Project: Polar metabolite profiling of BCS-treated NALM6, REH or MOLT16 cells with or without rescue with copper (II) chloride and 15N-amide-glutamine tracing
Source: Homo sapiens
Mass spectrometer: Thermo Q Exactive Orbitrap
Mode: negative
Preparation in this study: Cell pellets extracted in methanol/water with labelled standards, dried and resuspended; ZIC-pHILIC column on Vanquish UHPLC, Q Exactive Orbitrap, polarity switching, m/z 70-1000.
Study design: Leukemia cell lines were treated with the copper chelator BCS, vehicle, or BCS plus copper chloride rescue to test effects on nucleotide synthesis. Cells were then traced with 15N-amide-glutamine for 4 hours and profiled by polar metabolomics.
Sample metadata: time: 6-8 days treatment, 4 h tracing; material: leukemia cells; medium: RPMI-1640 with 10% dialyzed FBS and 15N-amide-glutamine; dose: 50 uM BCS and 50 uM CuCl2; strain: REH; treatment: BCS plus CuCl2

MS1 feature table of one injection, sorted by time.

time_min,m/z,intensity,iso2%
2.25,147.069,3.0e5,-
2.25,110.038,3.0e5,-
2.25,144.058,2.8e5,-
2.25,120.022,2.7e5,-
2.25,186.080,2.6e5,-
2.25,172.064,2.5e5,-
2.25,146.074,2.4e5,-
2.25,160.053,2.3e5,-
2.25,173.084,2.3e5,-
2.25,438.992,2.2e5,-
2.25,173.048,2.2e5,-
2.25,146.038,2.1e5,-
2.25,156.014,2.0e5,-
2.25,295.899,2.0e5,-
2.25,245.972,1.8e5,-
2.25,118.006,1.7e5,-
2.27,268.073,3.2e5,-
2.28,161.048,2.4e5,-
2.28,228.161,2.2e5,-
2.28,185.988,1.7e5,-
2.30,107.038,7.0e5,-
2.30,122.038,5.8e5,-
2.30,166.064,2.7e5,-
2.30,177.080,2.6e5,-
2.30,149.048,2.5e5,-
2.30,178.064,2.2e5,-
2.30,138.032,2.1e5,-
2.35,171.104,4.6e5,-
2.35,151.011,2.7e5,-
2.37,646.987,2.7e6,16
2.38,121.001,2.4e6,-
2.38,163.078,1.9e5,-
2.39,276.012,7.9e5,-
2.40,503.983,1.1e6,9
2.40,197.014,4.1e5,-
2.40,277.010,2.8e5,-
2.40,207.013,2.0e5,-
2.40,183.104,1.7e5,-
2.42,236.003,2.6e6,7
2.42,560.993,3.6e5,-
2.42,277.029,1.7e6,-
2.42,192.014,1.6e6,-
2.42,518.052,1.5e6,-
2.42,115.078,1.5e6,-
2.42,125.989,1.3e6,-
2.42,126.997,1.3e6,34
2.42,141.984,1.2e6,-
2.42,279.993,1.1e6,-
2.42,703.997,8.1e5,-
2.42,334.051,8.0e5,-
2.42,129.058,5.0e5,-
2.42,127.987,3.8e5,-
2.42,206.005,3.8e5,-
2.42,143.981,3.5e5,-
2.42,176.037,3.1e5,-
2.42,193.026,2.1e5,-
2.42,471.993,1.7e5,-
2.45,151.053,1.7e6,-
2.45,133.043,1.5e6,-
2.45,136.055,1.5e6,-
2.45,515.982,1.3e6,6
2.45,107.063,1.1e6,-
2.45,497.094,6.1e5,-
2.45,122.027,5.2e5,-
2.45,153.024,5.0e5,-
2.45,134.050,4.9e5,-
2.45,167.048,4.2e5,-
2.45,117.048,4.2e5,-
2.45,105.047,4.1e5,-
2.45,139.053,3.5e5,-
2.45,112.042,3.1e5,-
2.45,278.014,2.8e5,-
2.45,94.030,2.7e5,-
2.45,173.120,2.4e5,-
2.45,157.088,2.3e5,-
2.45,140.037,2.2e5,-
2.45,253.047,2.0e5,-
2.45,93.035,1.9e5,-
2.45,93.046,1.8e5,-
2.45,138.987,1.8e5,-
2.45,421.018,1.7e5,-
2.45,229.024,1.7e5,-
2.47,257.982,3.7e5,-
2.52,382.985,5.4e5,5
2.52,147.058,4.9e5,-
2.52,177.032,3.0e5,-
2.55,182.988,1.3e6,-
2.55,151.041,1.7e5,-
2.57,519.070,2.8e6,7
2.57,461.042,2.4e6,3
2.57,536.097,7.3e5,10
2.57,220.020,5.7e5,-
2.57,577.123,4.0e5,-
2.57,383.977,3.0e5,-
2.57,135.066,2.8e5,-
2.57,224.979,2.5e5,-
2.57,79.957,2.4e5,-
2.57,290.991,2.4e5,-
2.57,170.997,2.1e5,-
2.57,151.007,1.9e5,-
2.57,179.001,1.9e5,-
2.60,541.052,2.8e5,-
2.60,135.100,2.5e5,-
2.64,130.043,6.9e5,-
2.64,304.998,5.1e5,-
2.64,131.038,5.1e5,-
2.64,157.053,4.5e5,-
2.64,119.027,3.5e5,-
2.64,116.027,3.3e5,-
2.64,79.957,2.1e5,-
2.64,320.489,2.0e5,-
2.64,119.063,1.6e5,-
2.66,366.352,2.4e6,-
2.67,367.018,2.0e6,-
2.67,367.685,4.4e5,-
2.67,259.043,1.6e5,-
2.67,210.024,1.6e5,-
2.69,261.937,5.6e5,-
2.72,304.497,1.9e6,-
2.72,364.062,1.9e6,5
2.72,646.987,1.4e6,-
2.72,126.013,6.3e5,-
2.72,135.063,4.1e5,-
2.72,128.010,2.4e5,-
2.72,192.068,2.0e5,-
2.72,247.073,1.9e5,-
2.72,806.594,1.9e5,-
2.72,143.073,1.7e5,-
2.72,118.032,1.7e5,-
2.74,311.495,1.8e5,-
2.74,172.000,1.5e6,-
2.74,298.998,8.0e5,-
2.74,299.996,4.4e5,-
2.74,116.936,2.3e5,-
2.74,112.990,1.7e5,-
2.77,310.003,4.5e5,-
2.77,114.938,4.3e5,-
2.77,135.053,3.6e5,-
2.77,132.931,3.1e5,-
2.79,130.933,5.7e5,-
2.84,144.032,2.8e5,-
2.87,367.352,1.2e6,-
2.87,172.959,7.1e5,-
2.87,148.053,7.0e5,-
2.87,107.038,5.2e5,-
2.87,113.037,3.3e5,-
2.87,154.949,3.2e5,-
2.87,152.048,2.7e5,-
2.87,164.048,2.7e5,-
2.87,107.026,2.6e5,-
2.87,177.080,2.4e5,-
2.87,190.056,2.4e5,-
2.87,159.069,2.3e5,-
2.87,189.079,2.3e5,-
2.87,166.064,2.1e5,-
2.87,146.038,2.1e5,-
2.87,187.064,2.0e5,-
2.87,181.063,2.0e5,-
2.87,135.069,1.9e5,-
2.87,84.009,1.9e5,-
2.87,178.064,1.8e5,-
2.87,160.053,1.8e5,-
2.91,577.090,2.4e5,-
2.92,339.030,2.6e6,-
2.92,121.031,1.5e6,-
2.92,533.993,4.2e5,-
2.92,563.020,3.5e5,-
2.92,265.029,3.0e5,-
2.92,353.050,2.7e5,-
2.92,295.040,2.1e5,-
2.92,116.037,1.9e5,-
2.92,309.019,1.7e5,-
2.94,366.971,1.5e6,-
2.94,407.002,3.9e5,-
2.94,100.041,3.1e5,-
2.94,548.063,3.1e5,-
2.97,232.926,2.2e5,-
2.99,340.033,4.5e5,-
3.04,178.985,2.5e5,-
3.04,108.021,2.4e5,-
3.04,101.061,1.9e5,-
3.06,198.991,2.4e6,-
3.06,397.948,2.1e6,13
3.06,199.984,1.6e6,-
3.06,490.882,1.2e6,-
3.06,220.020,7.5e5,-
3.06,209.058,5.4e5,-
3.06,257.982,5.0e5,-
3.06,131.038,4.1e5,-
3.06,163.053,4.1e5,-
3.06,175.064,3.6e5,-
3.06,159.069,3.4e5,-
3.06,189.079,2.7e5,-
3.06,122.004,2.6e5,-
3.06,197.978,2.6e5,-
3.06,253.047,2.5e5,-
3.06,578.074,2.4e5,-
3.06,179.001,2.3e5,-
3.06,166.063,2.3e5,-
3.06,179.991,2.1e5,-
3.06,148.989,2.1e5,-
3.06,219.042,2.0e5,-
3.06,118.032,1.9e5,-
3.06,443.096,1.9e5,-
3.06,512.063,1.8e5,-
3.06,178.987,1.8e5,-
3.09,202.037,2.5e5,-
3.11,564.003,5.3e5,-
3.11,197.997,2.0e5,-
3.14,442.933,5.6e5,-
3.14,340.014,4.0e5,-
3.14,492.878,2.8e5,-
3.14,179.048,2.3e5,-
3.16,157.053,2.5e5,-
3.16,147.069,2.5e5,-
3.16,138.069,1.9e5,-
3.19,88.988,1.8e5,-
3.24,110.993,2.1e6,-
3.24,491.885,2.3e5,-
3.26,147.022,2.0e6,-
3.26,162.069,2.8e5,-
3.26,193.063,2.5e5,-
3.26,245.972,2.1e5,-
3.26,166.986,2.0e5,-
3.26,167.047,1.8e5,-
3.26,164.048,1.7e5,-
3.26,139.025,1.7e5,-
3.29,378.989,2.0e6,4
3.29,381.971,1.9e6,-
3.29,396.999,1.9e6,-
3.29,161.991,1.4e6,-
3.29,122.009,1.3e6,-
3.29,322.981,1.1e6,-
3.29,135.032,1.1e6,-
3.29,136.996,1.0e6,-
3.29,461.909,1.0e6,-
3.29,220.020,7.8e5,-
3.29,186.006,7.2e5,-
3.29,136.006,5.4e5,-
3.29,392.987,3.8e5,-
3.29,140.001,3.2e5,-
3.29,368.975,2.5e5,-
3.29,287.998,2.5e5,-
3.29,522.855,2.3e5,-
3.29,437.012,2.3e5,-
3.29,122.997,2.1e5,-
3.29,212.975,1.9e5,-
3.29,217.977,1.8e5,-
3.29,257.031,1.7e5,-
3.29,201.983,1.6e5,-
3.29,185.988,1.6e5,-
3.31,129.021,1.5e6,-
3.31,117.021,1.3e6,-
3.31,161.011,8.4e5,-
3.31,204.977,2.6e5,-
3.33,137.026,1.8e5,-
3.36,341.957,2.4e5,-
3.36,383.966,2.2e5,-
3.38,138.988,2.6e6,-
3.38,232.925,1.9e5,-
3.38,125.999,1.8e5,-
3.40,244.946,2.1e5,-
3.41,150.987,1.1e6,-
3.41,220.020,5.8e5,-
3.41,157.053,2.4e5,-
3.41,115.042,2.1e5,-
3.41,177.079,2.0e5,-
3.41,113.026,1.8e5,-
3.43,123.010,1.9e6,-
3.43,175.026,8.7e5,-
3.43,646.987,3.6e5,-
3.43,165.994,3.1e5,-
3.43,171.069,2.1e5,-
3.43,290.980,2.1e5,-
3.43,323.983,2.0e5,-
3.43,159.069,1.8e5,-
3.46,101.025,1.3e6,-
3.48,198.978,6.7e5,-
3.51,396.999,2.5e6,-
3.51,426.908,1.1e6,-
3.51,426.914,1.0e6,-
3.51,211.074,5.1e5,-
3.51,153.990,4.8e5,-
3.51,448.920,4.6e5,-
3.51,184.954,4.4e5,-
3.51,191.021,4.1e5,-
3.51,398.979,4.0e5,-
3.51,152.984,3.9e5,-
3.51,120.011,3.8e5,-
3.51,552.937,3.7e5,25
3.51,414.938,3.1e5,-
3.51,427.167,2.9e5,-
3.51,414.921,2.6e5,-
3.51,124.014,2.5e5,-
3.51,187.949,2.3e5,-
3.51,143.960,1.7e5,-
3.52,426.899,4.0e5,-
3.53,152.973,2.5e6,-
3.53,854.883,2.1e6,30
3.53,167.990,1.7e6,-
3.53,151.965,1.4e6,-
3.53,153.008,1.4e6,-
3.53,209.004,1.1e6,-
3.53,73.030,9.7e5,-
3.53,194.012,9.1e5,-
3.53,172.959,7.5e5,-
3.53,168.968,7.1e5,-
3.53,141.021,6.7e5,-
3.53,127.005,5.6e5,-
3.53,213.983,5.3e5,-
3.53,113.962,5.2e5,-
3.53,268.047,5.0e5,-
3.53,83.014,5.0e5,-
3.53,886.856,5.0e5,-
3.53,876.865,4.1e5,-
3.53,71.014,4.0e5,-
3.53,106.997,4.0e5,-
3.53,106.737,3.6e5,-
3.53,462.900,3.1e5,-
3.53,335.948,2.7e5,-
3.53,199.962,2.6e5,-
3.53,201.983,2.6e5,-
3.53,267.033,2.5e5,-
3.53,380.057,2.3e5,-
3.53,402.968,2.2e5,-
3.53,166.986,2.0e5,-
3.53,183.014,1.9e5,-
3.53,122.004,1.9e5,-
3.53,199.977,1.8e5,-
3.53,171.104,1.7e5,-
3.53,458.877,1.6e5,-
3.55,339.084,1.8e5,-
3.55,87.009,7.3e5,-
3.55,155.964,5.1e5,-
3.55,145.016,3.7e5,-
3.55,152.997,3.1e5,-
3.55,426.701,3.0e5,-
3.55,123.904,2.9e5,-
3.55,426.985,2.4e5,-
3.55,154.982,2.3e5,-
3.55,179.991,1.8e5,-
3.58,135.988,2.0e6,-
3.58,115.005,7.9e5,-
3.58,139.991,6.7e5,-
3.58,426.962,5.3e5,-
3.58,295.964,2.3e5,-
3.58,228.052,2.1e5,-
3.58,184.896,1.7e5,-
3.60,339.962,9.0e5,-
3.60,214.973,4.7e5,-
3.60,152.984,4.2e5,-
3.60,108.977,3.2e5,-
3.60,154.958,2.1e5,-
3.60,213.964,2.1e5,-
3.60,157.964,2.0e5,-
3.60,126.021,2.0e5,-
3.60,156.014,1.7e5,-
3.63,260.923,7.8e5,-
3.63,141.957,6.1e5,-
3.63,302.967,4.9e5,-
3.63,199.949,3.1e5,-
3.63,259.970,1.8e5,-
3.65,94.996,6.6e5,-
3.65,85.030,4.1e5,-
3.65,140.973,3.0e5,-
3.65,111.988,2.8e5,-
3.65,257.875,2.2e5,-
3.68,136.006,2.2e6,-
3.68,190.971,1.1e6,-
3.68,153.989,5.6e5,-
3.68,109.985,4.0e5,-
3.68,80.981,3.9e5,-
3.68,167.960,3.5e5,-
3.68,825.911,3.3e5,-
3.68,112.014,3.0e5,-
3.68,257.956,2.9e5,-
3.68,177.998,1.9e5,-
3.68,263.955,1.7e5,-
3.70,106.997,1.3e6,-
3.70,282.008,4.4e5,-
3.70,184.980,4.4e5,-
3.70,255.063,4.2e5,-
3.70,364.992,1.6e5,-
3.72,144.960,4.8e5,-
3.72,259.971,4.5e5,-
3.75,155.968,2.5e6,-
3.75,257.871,1.3e6,-
3.75,192.032,9.1e5,-
3.75,175.487,8.4e5,-
3.75,152.984,7.4e5,-
3.77,520.964,2.1e6,-
3.77,366.980,1.7e6,-
3.77,618.955,1.6e6,-
3.77,430.929,1.1e6,-
3.77,395.172,1.0e6,-
3.77,378.989,4.1e5,-
3.77,586.994,3.7e5,-
3.77,394.916,3.5e5,-
3.77,291.957,2.2e6,-
3.77,321.985,1.8e6,-
